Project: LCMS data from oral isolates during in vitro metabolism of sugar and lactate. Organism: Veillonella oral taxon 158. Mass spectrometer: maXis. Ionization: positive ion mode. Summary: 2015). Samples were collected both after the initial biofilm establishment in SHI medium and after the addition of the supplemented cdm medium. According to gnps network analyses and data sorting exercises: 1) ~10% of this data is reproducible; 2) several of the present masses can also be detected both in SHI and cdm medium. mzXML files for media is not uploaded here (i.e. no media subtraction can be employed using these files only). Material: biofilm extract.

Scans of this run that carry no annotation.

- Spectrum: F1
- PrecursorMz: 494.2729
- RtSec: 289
# m/z	norm. int.
166.0841	70
200.9784	78
203.0660	70
232.1977	68
235.9550	74
242.1025	70
282.9963	62
288.9734	66
294.0124	67
315.1333	64
320.0810	72
334.9003	74
337.2645	67
337.9226	68
358.2268	78
430.9283	68
448.0584	75
477.0927	66
483.2804	67
484.2746	72
491.7441	70
494.2680	999

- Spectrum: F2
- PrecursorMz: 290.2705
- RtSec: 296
# m/z	norm. int.
105.0749	125
111.1183	115
118.0848	99
122.0640	87
134.9835	80
159.9958	95
174.1264	85
177.0839	102
184.0042	97
184.0852	90
185.0260	119
194.0063	84
204.9535	80
207.9876	115
212.9187	92
229.0726	90
229.1389	84
233.2634	104
250.8822	85
266.9691	109
272.2544	169
290.2680	999

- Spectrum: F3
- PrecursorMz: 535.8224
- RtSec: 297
# m/z	norm. int.
142.1564	653
150.9663	772
174.0094	786
210.1169	839
232.1371	986
233.0719	653
241.1095	639
286.9337	626
297.1363	599
306.1540	986
312.1094	706
327.1985	786
348.1029	746
379.2706	626
394.8887	679
409.0852	719
433.1623	679
493.9887	839
513.2820	786
527.2997	999
531.7603	959
533.1885	706

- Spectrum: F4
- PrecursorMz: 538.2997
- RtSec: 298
# m/z	norm. int.
161.9729	71
181.1698	104
221.0032	75
221.1482	107
307.8836	82
332.0438	79
341.9847	83
342.1945	101
374.9797	90
395.9888	75
407.3682	89
447.1112	96
452.8442	78
453.9672	75
465.8532	71
466.1454	78
483.7975	71
526.7925	74
535.2783	140
535.7905	100
536.3043	110
538.2952	999

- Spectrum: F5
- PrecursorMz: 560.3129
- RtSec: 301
# m/z	norm. int.
140.1443	62
144.0801	66
166.0945	80
247.9185	59
254.1491	69
259.0938	80
349.9840	66
369.0158	57
390.8809	61
393.2848	62
455.9114	60
455.9837	65
458.1366	71
469.9775	60
507.2491	62
549.3179	62
557.0144	60
557.3057	58
557.7869	57
557.8602	96
558.3257	80
560.3108	999

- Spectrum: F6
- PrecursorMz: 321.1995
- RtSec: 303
# m/z	norm. int.
97.0771	84
102.9437	96
105.0698	93
119.0899	133
121.0662	162
133.9082	73
168.8864	84
201.1400	411
202.1369	82
225.0900	84
227.0350	88
236.1049	82
249.0133	84
249.9595	74
252.1068	107
256.0531	80
262.9812	101
274.9887	80
276.0160	91
299.0890	102
304.9782	84
321.1949	999

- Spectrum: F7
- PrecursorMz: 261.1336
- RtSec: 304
# m/z	norm. int.
103.0569	105
120.0779	118
131.0033	110
136.0748	114
154.0664	112
170.9956	112
173.0106	93
174.9347	114
177.9483	91
178.9506	116
180.9368	91
181.0843	116
182.0872	103
194.0063	101
212.9449	118
219.1200	108
221.8887	91
223.9479	101
232.0644	105
235.9734	120
259.1230	465
261.1311	999

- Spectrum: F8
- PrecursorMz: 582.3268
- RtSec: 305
# m/z	norm. int.
188.1005	176
195.0584	116
222.1438	173
263.1330	147
301.9378	156
316.1412	135
321.1181	120
325.0064	154
341.2455	135
356.9700	147
410.0681	137
411.0480	152
443.1729	130
449.1631	142
458.9165	137
489.9279	132
496.0257	118
562.0753	152
562.2310	190
579.3235	245
579.8074	120
582.3232	999

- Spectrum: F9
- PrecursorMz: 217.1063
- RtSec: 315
# m/z	norm. int.
128.9867	167
132.9656	107
149.0188	132
154.0383	88
156.1699	130
174.9873	109
175.0584	112
175.1347	135
181.0572	188
185.0233	130
192.9957	142
195.0610	109
199.1515	158
204.0541	84
217.1025	999

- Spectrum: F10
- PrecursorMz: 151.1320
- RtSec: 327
# m/z	norm. int.
94.0673	50
107.0674	95
110.9820	48
112.9552	43
116.9322	45
118.0669	38
120.0819	77
121.0863	26
122.0948	33
127.0524	31
132.0062	65
132.0798	32
133.0345	47
134.0966	426
134.9419	40
135.1038	999
136.1068	86
146.9079	36
148.0462	54
148.1092	37
149.1172	41
151.1313	265

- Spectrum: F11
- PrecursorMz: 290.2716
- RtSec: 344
# m/z	norm. int.
103.0548	90
105.0698	85
106.0745	116
106.0884	183
118.0858	171
123.1195	82
141.0244	96
154.9858	98
161.1028	87
187.1215	91
202.0322	91
209.9669	93
228.0376	104
233.1144	82
243.0199	82
259.1513	83
263.1199	93
272.2642	142
273.2719	83
279.0695	126
288.1249	80
290.2714	999

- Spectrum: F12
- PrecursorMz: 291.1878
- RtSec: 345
# m/z	norm. int.
99.0815	85
105.0699	383
106.0727	160
112.9974	106
134.9835	91
161.9957	88
167.0653	75
180.0651	94
181.0573	103
185.9991	108
187.1205	91
189.0378	91
193.0483	79
197.9456	110
198.0801	97
215.0175	78
225.1556	94
244.9185	85
244.9846	76
251.1659	76
267.9030	100
291.1841	999

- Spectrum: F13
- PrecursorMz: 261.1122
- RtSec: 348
# m/z	norm. int.
132.9059	45
134.9951	48
135.0989	60
148.9387	52
159.1159	45
171.9755	52
184.9692	46
186.0887	47
192.0155	79
201.1012	47
203.1397	54
204.9592	52
208.9847	52
227.1189	46
230.1023	145
232.0946	50
233.0992	55
237.0813	47
244.1133	50
258.9271	55
259.1429	121
261.1099	999

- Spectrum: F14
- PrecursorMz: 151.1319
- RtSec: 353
# m/z	norm. int.
95.0523	29
105.0606	28
110.9757	41
111.0120	38
117.0610	31
118.0691	30
120.0811	111
122.0951	28
123.0158	31
128.0191	30
132.0039	30
133.0896	25
134.0950	310
135.1043	999
136.1075	143
136.8490	18
137.1111	37
149.0407	28
151.1317	317

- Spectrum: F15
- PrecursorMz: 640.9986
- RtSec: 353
# m/z	norm. int.
256.0085	657
265.1609	868
329.2537	723
337.2719	710
397.1818	657
399.2112	880
436.9730	999
437.9217	880
438.0095	736
463.9480	802
482.0962	657
487.1125	670
496.4600	907
522.9126	789
528.9279	644
529.8483	749
534.9086	631
547.0779	618
582.0185	631
602.0145	736
609.9333	697
622.0346	815

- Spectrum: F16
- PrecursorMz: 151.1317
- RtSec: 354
# m/z	norm. int.
106.0604	53
107.0730	49
110.0029	57
110.9736	35
116.0623	44
119.0312	31
120.0799	90
121.0875	52
122.0618	61
122.0981	102
132.0024	69
134.0959	396
134.9419	53
135.1035	999
136.1075	251
138.0880	57
139.9582	31
141.9998	68
145.0396	29
148.1128	43
151.1302	239

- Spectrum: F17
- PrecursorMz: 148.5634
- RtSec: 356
# m/z	norm. int.
91.0536	47
104.0106	49
106.0029	36
106.0625	39
107.0741	69
108.0868	27
116.0537	41
120.0828	54
124.0123	35
127.1130	39
130.9675	41
131.9990	127
133.8852	31
134.0961	404
134.9373	35
135.1041	999
136.1212	53
136.1375	25
137.9851	24

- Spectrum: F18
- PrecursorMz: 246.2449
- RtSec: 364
# m/z	norm. int.
95.0873	115
96.0874	92
111.0817	95
117.0700	86
126.1009	100
131.0818	84
143.0738	98
152.0393	101
163.1455	168
180.1761	343
181.1613	215
182.1680	94
198.1858	104
201.1393	97
208.1696	235
209.1482	95
226.1797	999
226.2164	153
227.1845	489
228.1780	103
228.9913	100
246.2409	854

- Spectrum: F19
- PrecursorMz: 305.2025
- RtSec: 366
# m/z	norm. int.
95.0873	147
105.0714	166
106.0769	187
107.0836	228
143.9702	141
152.0663	155
175.1506	166
179.9610	136
183.1144	136
187.1436	157
202.1397	206
215.9846	147
245.9482	187
259.2347	190
260.2065	138
263.9955	152
265.1415	149
276.9658	168
280.1911	152
285.2708	157
291.1598	149
305.2002	999

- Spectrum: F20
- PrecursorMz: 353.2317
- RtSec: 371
# m/z	norm. int.
136.0840	55
151.9362	86
193.1424	70
194.0118	65
195.1361	90
208.9099	62
208.9415	59
222.9869	77
231.0742	73
235.1212	60
241.1095	73
264.2025	60
268.8943	75
308.0687	53
308.7922	73
310.3013	62
320.9753	91
328.0054	74
331.0617	57
333.9540	86
351.2139	86
353.2294	999

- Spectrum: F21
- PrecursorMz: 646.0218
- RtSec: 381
# m/z	norm. int.
152.0539	34
218.0750	37
224.1146	39
272.9561	37
283.9814	37
287.0416	36
333.9649	58
447.1574	38
503.9286	40
505.4039	53
516.7687	36
522.0845	34
522.9625	40
529.9581	42
548.0558	42
555.9719	36
558.9745	35
565.4677	35
622.0366	62
644.0125	999
644.3098	37
646.0237	103

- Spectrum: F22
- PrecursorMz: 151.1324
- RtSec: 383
# m/z	norm. int.
94.0827	25
103.0548	25
106.0669	26
110.0050	24
110.9757	22
117.0657	27
119.0731	32
120.0816	71
122.0965	74
130.0195	20
132.0036	26
132.0813	14
132.9680	22
133.0070	21
133.0896	24
134.0964	259
135.1042	999
136.1051	91
137.1107	40
138.0950	23
148.8343	28
151.1310	177

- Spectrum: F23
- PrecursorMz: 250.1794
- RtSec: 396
# m/z	norm. int.
98.9845	78
101.9527	78
104.0492	81
112.9531	88
119.0898	100
125.0972	91
135.1107	103
149.9435	86
164.1075	78
170.0237	75
178.9320	91
194.0728	106
205.1188	80
208.1684	91
225.9806	78
230.0556	108
231.9037	86
232.9261	98
234.9443	83
246.1105	98
248.0939	106
250.1776	999

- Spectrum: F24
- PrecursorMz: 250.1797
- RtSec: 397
# m/z	norm. int.
99.9849	113
109.1009	67
122.9716	80
137.1263	118
149.0577	90
151.0274	83
156.8920	100
160.9437	82
163.1147	62
166.9419	77
187.9230	95
188.9557	98
197.9709	92
199.1206	63
203.0234	142
203.1000	78
209.0681	107
212.0715	72
224.0312	92
228.9250	85
239.0219	70
250.1787	999

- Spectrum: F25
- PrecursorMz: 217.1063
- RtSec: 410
# m/z	norm. int.
95.0853	90
100.9904	80
115.9872	121
116.9903	90
120.0823	80
128.9859	123
135.1084	88
140.9583	90
149.0626	129
158.9277	92
163.1096	139
169.8914	100
174.9874	96
179.9904	125
186.9749	121
187.1137	90
192.9046	113
217.1043	999

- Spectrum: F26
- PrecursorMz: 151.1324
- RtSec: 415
# m/z	norm. int.
46.0607	25
93.0681	18
106.0666	31
107.0664	27
110.9736	19
115.0504	21
117.0636	28
120.0807	54
122.1037	19
123.0621	19
124.0222	28
134.0962	268
134.8634	20
134.9443	21
135.1044	999
136.1066	124
137.1148	18
139.0955	21
143.8795	19
148.1141	28
149.1210	19
151.1305	245

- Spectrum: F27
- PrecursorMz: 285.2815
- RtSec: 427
# m/z	norm. int.
106.0831	674
125.9691	574
135.0807	812
144.0874	749
158.0584	599
163.1479	849
171.1155	662
178.9347	999
193.9926	662
209.1863	612
211.0239	650
212.9450	749
221.0714	787
227.0921	799
241.0603	775
242.2435	674
252.0943	687
253.9843	999
259.0234	650
262.0978	787
262.1364	987
269.0707	662

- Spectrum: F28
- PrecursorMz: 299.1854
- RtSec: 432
# m/z	norm. int.
131.9510	97
145.0109	94
145.1212	78
173.9517	98
211.9963	88
240.9459	120
242.9456	81
247.0450	100
247.0826	78
249.0510	95
249.9343	81
252.2080	86
257.2485	149
258.2680	94
259.1066	77
261.1802	106
265.2550	75
275.0085	75
275.2594	86
283.2677	109
288.1791	89
299.1823	999

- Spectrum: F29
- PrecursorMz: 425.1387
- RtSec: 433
# m/z	norm. int.
133.1034	162
160.9867	124
187.9831	101
211.0035	128
213.1104	119
220.9322	119
222.9305	108
271.9543	117
303.0593	146
305.9939	112
310.0000	126
323.0146	117
351.3707	110
379.1234	112
391.9440	115
398.3091	119
402.0195	153
403.0177	110
411.3062	124
422.2842	140
423.3277	106
425.1357	999

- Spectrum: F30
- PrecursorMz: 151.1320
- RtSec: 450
# m/z	norm. int.
91.0575	19
92.0611	18
94.0673	20
106.0656	37
107.0713	41
108.0745	19
110.9799	12
117.0593	17
120.0796	68
121.0886	27
122.0993	17
132.0059	15
133.0874	16
134.0967	315
135.0622	15
135.1043	999
136.1069	236
137.0819	16
137.1129	17
148.1172	17
149.0894	15
151.1305	201

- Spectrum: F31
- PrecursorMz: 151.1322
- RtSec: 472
# m/z	norm. int.
81.0750	18
92.0592	17
94.0635	24
95.0757	18
101.0084	23
106.0637	35
107.0683	21
110.0051	17
119.0682	22
120.0774	56
121.0350	29
122.0949	20
132.0058	28
132.0778	25
134.0970	285
135.0090	20
135.1037	999
135.9748	16
136.1060	75
137.1159	38
149.1156	18
151.1316	197

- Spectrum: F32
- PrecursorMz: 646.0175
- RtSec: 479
# m/z	norm. int.
233.1363	68
335.2141	58
356.1210	59
359.8752	52
361.2470	48
437.1892	290
438.1969	94
456.7451	55
479.1996	55
489.0784	64
492.9194	54
513.4946	49
528.0181	52
538.9304	70
544.5121	66
561.0334	62
582.9509	61
589.9778	80
635.7601	55
640.0023	52
643.4860	53
644.0089	999

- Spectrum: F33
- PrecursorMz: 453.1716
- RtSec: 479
# m/z	norm. int.
130.0287	59
162.9650	75
174.8901	54
186.9342	68
196.0103	69
196.1691	63
196.9141	54
201.1649	59
211.1483	59
223.9243	67
223.9630	82
231.1075	74
244.9632	84
252.0438	53
291.8702	61
302.9764	67
306.9627	68
324.2034	67
332.9696	64
410.0079	59
410.9837	70
453.1654	999

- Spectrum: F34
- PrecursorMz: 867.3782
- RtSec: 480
# m/z	norm. int.
127.0145	24
161.0121	21
242.9272	19
341.2090	20
410.0119	19
437.1902	29
438.1974	21
450.2650	18
452.8235	18
453.1019	20
453.1668	999
453.7938	24
454.1699	287
454.6633	19
455.1686	151
456.1678	51
457.1620	20
603.1016	19
611.1092	18
663.0640	20
731.2610	19
747.7239	18

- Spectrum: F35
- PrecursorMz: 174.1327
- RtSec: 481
# m/z	norm. int.
90.9834	91
107.0836	85
118.0675	171
119.8534	56
128.0572	72
132.0039	163
132.0859	91
140.9512	102
142.9453	81
148.9776	64
150.0142	66
156.9644	100
159.0382	50
172.1218	58
174.1306	999

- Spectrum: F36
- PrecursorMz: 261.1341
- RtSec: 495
# m/z	norm. int.
109.1093	112
117.0700	84
143.8795	72
148.0051	105
153.0027	67
155.9685	86
157.1339	82
163.9724	74
168.9433	105
168.9691	135
171.9781	125
185.0233	132
203.1413	84
206.9126	65
210.9717	86
222.1821	81
223.1266	86
235.1303	86
238.9604	119
259.1722	95
259.2829	214
261.1315	999

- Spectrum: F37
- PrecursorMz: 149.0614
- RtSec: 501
# m/z	norm. int.
91.0559	22
94.0731	25
104.8689	23
105.0327	148
106.0024	20
106.0345	37
106.0687	23
107.0692	21
108.0822	20
115.9615	27
117.0657	15
120.0807	142
121.0845	26
122.0968	19
124.0119	46
132.0013	15
134.0972	267
135.1045	999
135.1686	18
136.1076	125
147.0949	23
149.0595	218

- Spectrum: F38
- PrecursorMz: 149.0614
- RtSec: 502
# m/z	norm. int.
90.9835	13
93.0702	14
102.0432	15
105.0339	85
106.0058	23
106.0354	28
107.0713	38
115.0526	13
118.0605	14
120.0798	97
120.1042	15
124.0378	13
127.9537	14
128.0235	14
132.0031	43
132.0799	26
133.0907	17
134.0973	261
135.1048	999
136.1082	77
137.0750	13
149.0586	72

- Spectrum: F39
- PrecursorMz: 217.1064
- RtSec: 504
# m/z	norm. int.
105.0344	270
110.9758	77
133.0828	75
153.0250	95
159.0634	89
160.9900	169
165.9946	77
169.0159	72
176.1029	100
179.0018	123
180.9718	101
187.0703	91
189.0462	84
195.0491	106
197.0108	84
197.0509	92
198.0215	74
200.0684	84
207.0589	89
215.0324	181
215.1316	87
217.1055	999

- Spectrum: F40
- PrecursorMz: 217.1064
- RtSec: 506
# m/z	norm. int.
101.9467	79
105.0280	95
107.9565	69
135.0067	93
158.1534	113
176.9807	76
177.1263	74
178.9347	59
178.9932	47
189.0214	78
195.9934	86
197.0135	221
214.0120	91
215.0293	63
217.1040	999

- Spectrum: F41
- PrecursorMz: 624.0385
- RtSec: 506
# m/z	norm. int.
227.9915	22
248.9796	23
267.9365	23
269.9366	47
291.9363	21
310.9910	21
329.9592	23
331.9526	36
333.9499	31
351.9615	26
353.9528	35
393.9716	43
413.9773	39
415.9753	24
455.9896	58
475.9948	72
477.9894	63
540.0062	147
541.0042	33
558.0148	82
622.0297	999
624.0292	33

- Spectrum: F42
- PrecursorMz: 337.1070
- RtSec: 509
# m/z	norm. int.
109.1010	104
138.9523	125
186.9503	130
201.8597	99
211.0976	95
221.0298	153
229.1138	113
245.9513	92
247.1209	109
265.1285	184
266.9203	114
267.1805	140
270.9214	109
280.2011	118
284.1224	108
289.8098	94
290.0775	92
297.1912	101
299.1603	99
335.1517	90
335.2625	114
337.1039	999

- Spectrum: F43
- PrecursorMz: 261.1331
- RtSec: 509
# m/z	norm. int.
113.9600	74
124.0111	94
139.0743	109
143.0714	102
149.0067	82
156.0804	92
174.9610	67
178.9586	64
188.9530	112
198.9045	91
203.1341	53
203.1767	102
216.1806	117
227.1759	79
230.9954	77
233.2057	72
237.1304	89
252.9417	71
254.9238	82
259.1482	105
259.1706	87
261.1303	999

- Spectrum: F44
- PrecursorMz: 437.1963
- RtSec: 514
# m/z	norm. int.
101.9467	97
115.0355	105
131.9625	95
152.9388	107
180.9584	109
227.8725	107
247.1296	116
249.1956	103
251.1157	130
299.2673	95
302.9763	103
308.2611	97
314.8440	97
346.9864	107
357.1770	103
366.4286	128
378.3877	93
392.1176	101
395.9733	107
413.0721	95
418.3064	105
437.1931	999

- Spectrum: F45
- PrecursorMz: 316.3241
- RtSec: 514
# m/z	norm. int.
97.9930	451
112.0855	470
123.1174	441
126.1300	607
129.0727	411
139.1378	460
147.1156	529
159.0782	470
170.1328	558
185.1237	470
190.9362	529
203.1059	676
210.9603	607
238.9606	823
254.2857	460
259.1658	431
259.1932	431
270.2832	490
274.0985	480
292.1048	480
298.3144	999
314.3392	441

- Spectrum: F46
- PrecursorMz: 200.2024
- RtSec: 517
# m/z	norm. int.
101.9467	102
102.0894	107
114.0854	79
115.9615	86
121.0810	80
128.9506	238
138.9594	83
140.9606	70
145.0349	70
146.0625	86
147.0793	124
151.9804	68
158.0984	83
158.9654	79
177.0072	82
177.0876	103
182.0549	91
186.0915	134
195.9655	68
198.1026	110
198.1278	77
200.1994	999

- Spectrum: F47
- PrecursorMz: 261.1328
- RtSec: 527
# m/z	norm. int.
109.0699	126
131.0017	115
134.9374	94
153.9693	163
164.9398	120
180.9316	89
180.9851	141
181.1217	115
183.0660	165
193.0153	104
197.0816	113
197.1263	100
200.0233	98
217.1915	65
220.0133	146
233.8140	87
238.9483	59
248.9977	115
259.1612	89
259.2870	137
261.1323	999

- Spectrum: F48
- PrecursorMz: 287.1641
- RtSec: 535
# m/z	norm. int.
119.0833	123
130.0762	110
132.0881	139
153.0027	105
153.1233	112
159.1460	108
161.9881	153
206.9957	108
210.8936	99
221.9420	146
226.9030	108
232.0643	157
235.0815	117
246.1386	105
247.0261	94
261.9301	108
262.9198	121
263.9728	135
268.1572	135
285.1364	126
285.2862	121
287.1604	999

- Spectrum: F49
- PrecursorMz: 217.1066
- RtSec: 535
# m/z	norm. int.
94.8972	137
122.0992	115
128.9844	118
130.9994	132
146.9586	101
154.9834	79
174.1301	82
174.9915	125
189.1035	84
189.1226	110
215.1460	132
217.1057	999

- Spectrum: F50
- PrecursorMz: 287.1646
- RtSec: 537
# m/z	norm. int.
130.9994	611
135.0784	999
146.1034	910
147.0407	775
157.0965	865
158.0734	641
168.9770	969
173.0630	581
186.9205	730
199.1067	954
212.0282	641
221.1572	925
235.0877	641
240.1033	641
241.1993	820
248.1285	716
253.9588	865
269.1902	850
273.1207	760
285.1869	686
285.2138	730
285.2757	760

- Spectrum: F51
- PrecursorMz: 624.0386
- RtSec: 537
# m/z	norm. int.
248.9841	16
269.9358	16
287.9459	19
329.9587	20
331.9539	39
349.9671	14
353.9495	15
354.9410	14
373.9645	24
393.9691	45
395.9640	13
413.9760	31
415.9711	51
455.9862	21
457.9803	15
475.9932	46
477.9896	48
540.0058	112
541.0062	24
558.0154	48
622.0303	999
624.0328	28

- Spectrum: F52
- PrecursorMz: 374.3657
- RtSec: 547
# m/z	norm. int.
164.9424	129
164.9858	119
200.2119	121
201.9362	135
207.8844	143
217.0507	127
217.1240	105
220.0901	155
229.2264	113
258.0730	117
296.2212	123
297.9860	125
312.3251	376
313.3244	233
322.0319	123
331.2198	141
338.9921	129
339.2633	119
339.9968	111
348.9985	125
372.2689	123
374.3603	999

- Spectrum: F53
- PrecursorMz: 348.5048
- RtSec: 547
# m/z	norm. int.
176.0712	106
238.9176	86
242.9892	79
254.0414	41
278.9999	68
285.0862	70
289.2072	57
291.0275	70
297.3423	79
298.3098	319
298.8921	65
299.3102	276
300.3010	78
300.9669	48
306.9312	78
312.2292	73
328.3157	60
329.3117	63
331.2105	81
333.2782	98
342.9204	59
346.3328	999

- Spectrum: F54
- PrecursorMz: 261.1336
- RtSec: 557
# m/z	norm. int.
116.9473	60
118.9227	58
136.9342	105
139.0110	58
151.0323	157
156.1351	53
160.9387	59
163.0410	33
172.9557	56
176.0288	55
176.9118	58
190.9577	39
193.9786	50
197.1290	57
203.1426	47
207.0955	72
215.1315	79
231.2526	66
235.0541	53
258.2839	56
259.2833	55
261.1314	999

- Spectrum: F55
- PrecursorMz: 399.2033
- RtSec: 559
# m/z	norm. int.
156.9568	61
173.0132	49
185.0748	63
186.0941	55
193.9841	58
200.0316	47
213.9450	67
230.0314	51
249.0697	62
310.9397	49
313.1158	58
319.2199	48
339.9819	55
342.2093	62
343.2040	50
369.2068	68
379.0264	59
380.7525	58
381.3042	54
389.7523	48
397.2016	49
399.1979	999

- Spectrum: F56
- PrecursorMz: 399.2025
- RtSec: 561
# m/z	norm. int.
113.0610	73
117.9589	82
133.1057	70
140.9535	70
197.1513	72
213.1453	76
214.9126	77
264.2672	75
305.9734	65
322.0674	93
335.1955	75
341.2207	72
349.9917	72
354.9386	93
358.1855	66
362.9394	95
363.2807	83
369.9875	80
377.2579	86
395.0469	72
397.2295	73
399.1980	999

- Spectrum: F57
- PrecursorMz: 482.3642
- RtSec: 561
# m/z	norm. int.
104.1073	242
163.9801	123
181.0252	104
183.0929	102
184.0718	234
280.0845	113
284.8340	104
289.9284	102
292.1590	136
300.1560	140
341.3006	117
421.4911	140
425.8496	108
438.1136	98
438.4720	168
439.6938	145
442.0339	102
444.0782	104
459.1637	100
462.2949	132
480.3281	117
482.3576	999

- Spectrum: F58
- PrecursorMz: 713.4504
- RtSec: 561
# m/z	norm. int.
133.0781	76
155.0652	59
184.0712	65
265.1642	63
274.0094	59
289.1664	74
327.0006	54
331.8807	54
335.1882	56
359.2296	54
370.9106	64
379.8832	60
399.8954	75
441.9209	56
458.9718	70
525.8202	58
539.0639	66
601.0501	57
624.3250	59
624.8622	63
710.3161	54
713.4438	999

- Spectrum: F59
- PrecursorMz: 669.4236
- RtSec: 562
# m/z	norm. int.
163.0716	37
228.1399	47
264.7625	53
287.1515	40
303.1459	39
310.1016	50
341.2087	39
377.0376	40
377.2193	46
378.3288	45
379.9686	41
386.9170	46
441.2853	41
442.9005	44
541.1082	47
598.3064	46
626.8139	46
629.5873	55
639.0908	37
653.2455	38
656.3723	43
669.4176	999

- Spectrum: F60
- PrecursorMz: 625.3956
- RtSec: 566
# m/z	norm. int.
247.9374	48
248.9224	38
269.9340	43
289.9419	56
290.9218	38
291.9427	35
310.9330	51
374.9749	35
393.9695	54
413.9819	45
417.2447	36
455.9933	110
475.9920	94
477.9870	81
478.9822	42
540.0040	68
541.0061	64
558.0127	52
559.0214	115
622.0292	999
623.0320	360
625.3884	82

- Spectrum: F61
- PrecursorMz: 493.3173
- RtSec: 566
# m/z	norm. int.
130.9357	796
155.0677	753
165.0574	637
184.9856	666
205.1588	840
243.1216	680
294.2456	709
313.0209	724
334.0853	666
335.1046	999
354.2043	883
381.2073	709
384.9116	651
403.1777	695
419.1860	738
430.1772	811
432.9348	898
434.3397	782
456.2389	811
470.2755	666
473.9034	738
491.2866	898

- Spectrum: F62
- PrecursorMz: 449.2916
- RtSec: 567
# m/z	norm. int.
111.0428	68
156.0755	78
169.0961	100
170.9879	68
176.0606	94
184.2014	103
283.3247	90
331.2105	74
335.1811	77
371.9733	122
372.0117	71
386.9955	72
392.8864	88
394.9562	98
400.3575	113
401.1601	74
410.8625	74
425.4516	81
426.3387	81
433.2868	71
437.1896	82
449.2873	999

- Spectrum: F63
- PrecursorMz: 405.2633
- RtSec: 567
# m/z	norm. int.
133.0636	110
151.0373	82
160.9261	110
184.0664	76
220.9885	82
247.1139	77
259.9531	84
274.1809	105
281.1949	101
293.1295	74
305.8792	93
320.8615	73
344.8839	81
344.9356	82
350.8003	91
352.9656	74
359.1920	99
368.3091	90
383.1565	93
398.3331	79
403.3144	77
405.2594	999
